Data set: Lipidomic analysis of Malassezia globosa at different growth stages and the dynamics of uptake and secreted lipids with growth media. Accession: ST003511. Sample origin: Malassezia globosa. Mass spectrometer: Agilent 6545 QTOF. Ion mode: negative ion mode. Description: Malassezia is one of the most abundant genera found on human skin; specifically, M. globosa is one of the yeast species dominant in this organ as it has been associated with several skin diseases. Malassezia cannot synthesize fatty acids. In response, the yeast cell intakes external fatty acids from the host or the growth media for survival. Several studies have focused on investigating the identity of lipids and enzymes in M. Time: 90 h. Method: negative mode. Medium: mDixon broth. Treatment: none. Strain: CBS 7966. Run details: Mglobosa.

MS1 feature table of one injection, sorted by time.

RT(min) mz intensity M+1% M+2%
29.98 146.908 1.1e3 - -
30.01 155.874 1.5e3 - -
30.01 311.296 9.2e2 - -
30.03 182.989 1.5e3 - -
30.03 104.001 8.8e2 - -
30.03 107.013 9.0e2 - -
30.04 141.020 8.8e2 - -
30.05 106.041 9.7e2 - -
30.06 339.201 9.1e2 - -
30.06 219.029 1.2e3 - -
30.10 175.023 9.2e2 - -
30.11 132.880 8.5e2 - -
30.12 116.025 1.2e3 - -
30.14 119.025 1.3e3 - -
30.19 146.907 9.4e2 - -
30.20 151.021 1.1e3 - -
30.21 239.060 9.5e2 - -
30.23 130.996 1.1e3 - -
30.24 206.014 8.5e2 - -
30.26 249.021 9.5e2 - -
30.28 248.024 8.9e2 - -
30.30 109.008 1.1e3 - -
30.32 180.923 1.1e3 - -
30.33 105.017 8.5e2 - -
30.34 222.023 1.3e3 - -
30.35 219.031 8.8e2 - -
30.35 104.997 1.3e3 - -
30.35 134.877 9.5e2 - -
30.35 207.010 8.4e2 - -
30.37 223.021 1.1e3 - -
30.41 127.897 9.1e2 - -
30.41 160.008 1.4e3 - -
30.48 221.023 1.1e3 - -
30.49 204.016 1.2e3 - -
30.49 161.004 1.8e3 - -
30.54 264.967 8.9e2 - -
30.57 182.989 1.1e3 - -
30.58 175.022 1.0e3 - -
30.59 138.860 9.9e2 - -
30.59 223.021 8.9e2 - -
30.59 134.877 8.7e2 - -
30.66 151.021 8.3e2 - -
30.66 134.876 8.9e2 - -
30.67 182.988 1.1e3 - -
30.67 134.036 9.8e2 - -
30.72 105.018 9.7e2 - -
30.73 134.877 9.4e2 - -
30.73 107.025 1.7e3 - -
30.80 151.020 1.0e3 - -
30.90 255.235 9.5e2 - -
30.91 134.877 9.0e2 - -
30.91 221.799 1.4e3 - -
